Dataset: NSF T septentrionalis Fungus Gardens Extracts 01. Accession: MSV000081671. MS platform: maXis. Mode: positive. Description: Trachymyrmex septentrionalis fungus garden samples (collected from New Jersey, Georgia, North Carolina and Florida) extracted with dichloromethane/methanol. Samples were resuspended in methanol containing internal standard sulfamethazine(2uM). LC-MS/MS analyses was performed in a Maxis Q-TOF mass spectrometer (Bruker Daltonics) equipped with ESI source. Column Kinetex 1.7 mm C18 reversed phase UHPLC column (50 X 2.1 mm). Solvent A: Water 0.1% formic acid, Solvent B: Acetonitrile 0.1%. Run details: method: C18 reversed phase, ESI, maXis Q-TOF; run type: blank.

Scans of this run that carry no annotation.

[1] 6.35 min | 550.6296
{550.6259 <999>; 331.2186 <184>; 462.0916 <184>; 240.9153 <176>; 257.1455 <175>; 297.0922 <166>; 383.8847 <164>; 471.2129 <158>; 408.8441 <155>; 270.9572 <151>; 376.8947 <147>; 400.1237 <142>; 227.1405 <140>; 256.9608 <138>; 258.2511 <136>; 513.1908 <135>; 290.9228 <127>; 473.2090 <127>}

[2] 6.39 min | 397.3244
{379.3122 <999>; 380.3180 <383>; 397.3205 <117>; 285.1575 <92>; 245.1037 <89>; 313.3156 <78>; 216.9254 <77>; 285.2018 <76>; 195.1181 <72>; 327.2230 <72>; 211.0702 <70>; 360.2553 <70>; 303.1818 <69>; 247.0246 <68>; 341.2431 <67>; 245.2156 <64>; 315.2439 <64>; 296.2933 <58>}

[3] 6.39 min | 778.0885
{693.9896 <999>; 561.9915 <212>; 470.3233 <196>; 385.2487 <172>; 542.2216 <157>; 721.3423 <146>; 605.9649 <140>; 364.9501 <137>; 605.3387 <135>; 617.1674 <129>; 474.0724 <127>; 537.3085 <126>; 506.9901 <124>; 621.4163 <120>; 362.1456 <116>; 438.7974 <116>; 762.5161 <116>; 614.8594 <115>}

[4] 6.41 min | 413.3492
{413.3546 <999>; 354.3030 <519>; 411.3622 <373>; 387.2619 <304>; 355.3023 <240>; 213.1618 <230>; 175.1159 <200>; 211.1521 <200>; 187.1450 <198>; 396.3214 <198>; 207.1167 <190>; 221.2426 <188>; 189.1307 <176>; 210.1344 <174>; 395.2313 <174>; 395.3454 <167>; 239.1382 <152>; 369.3648 <150>}

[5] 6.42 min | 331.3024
{225.0438 <999>; 313.1993 <902>; 251.1374 <668>; 265.2379 <537>; 299.0615 <514>; 295.1879 <457>; 302.1521 <440>; 229.0374 <360>; 211.2204 <331>; 225.0148 <331>; 228.0089 <331>; 279.2315 <331>; 324.1616 <325>; 287.7827 <228>}

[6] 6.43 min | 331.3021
{225.0457 <999>; 313.2022 <900>; 296.1952 <492>; 246.9527 <447>; 299.0608 <433>; 223.0740 <428>; 197.0802 <422>; 208.0266 <407>; 206.0714 <403>; 327.9218 <383>; 295.1953 <373>; 298.2405 <368>; 269.1895 <358>; 236.9628 <328>; 267.2063 <328>; 244.1359 <323>; 258.9543 <253>; 244.0403 <154>}

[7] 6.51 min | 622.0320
{622.0341 <999>; 337.0999 <251>; 475.9891 <205>; 229.9272 <129>; 505.1650 <129>; 539.9854 <128>; 285.9563 <120>; 335.2475 <112>; 498.0967 <110>; 562.2506 <104>; 269.1464 <99>; 223.9342 <93>; 491.3346 <91>; 535.1757 <89>; 192.8477 <87>; 390.0255 <86>; 297.2056 <85>; 479.0091 <82>}

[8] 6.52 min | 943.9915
{943.9850 <999>; 295.1684 <194>; 932.4547 <158>; 455.1427 <148>; 559.1652 <146>; 669.0887 <139>; 247.0822 <125>; 327.1645 <125>; 885.1087 <125>; 851.9886 <122>; 807.9469 <121>; 897.5051 <116>; 940.4158 <113>; 401.0272 <112>; 491.1115 <112>; 864.9380 <110>; 778.0754 <109>; 581.3332 <107>}

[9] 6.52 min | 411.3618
{411.3583 <999>; 185.1288 <220>; 214.8650 <175>; 316.9577 <151>; 393.3118 <138>; 282.9927 <135>; 288.0180 <135>; 395.3739 <134>; 409.0854 <131>; 276.9256 <123>; 217.2171 <121>; 367.3390 <118>; 327.3427 <113>; 269.1766 <112>; 314.9027 <110>; 347.2016 <110>; 273.2608 <107>; 397.3722 <101>}

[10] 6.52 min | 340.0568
{340.0576 <999>; 197.0408 <218>; 225.0432 <171>; 240.1275 <120>; 198.2239 <84>; 185.1310 <83>; 281.0016 <83>; 315.1521 <78>; 283.2355 <72>; 215.0564 <68>; 297.1385 <63>; 338.2376 <58>; 225.0729 <57>; 244.1748 <52>; 209.1334 <25>}

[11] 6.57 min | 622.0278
{622.0340 <999>; 355.1279 <229>; 212.9671 <174>; 321.2416 <166>; 357.2334 <152>; 401.0497 <150>; 540.0203 <145>; 564.4546 <145>; 416.9521 <134>; 448.7975 <134>; 239.0941 <129>; 579.3105 <125>; 343.0128 <124>; 354.9451 <120>; 482.1197 <120>; 329.2345 <118>; 604.3779 <118>; 315.2046 <116>}

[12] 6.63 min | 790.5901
{747.9402 <999>; 638.9669 <192>; 371.1685 <187>; 747.8889 <187>; 315.1598 <174>; 478.1770 <170>; 686.2593 <159>; 473.8509 <148>; 587.3317 <146>; 292.2337 <141>; 502.9182 <139>; 294.9138 <134>; 357.6620 <132>; 254.9921 <130>; 556.1799 <130>; 788.5799 <128>; 635.5754 <126>; 435.0494 <123>}
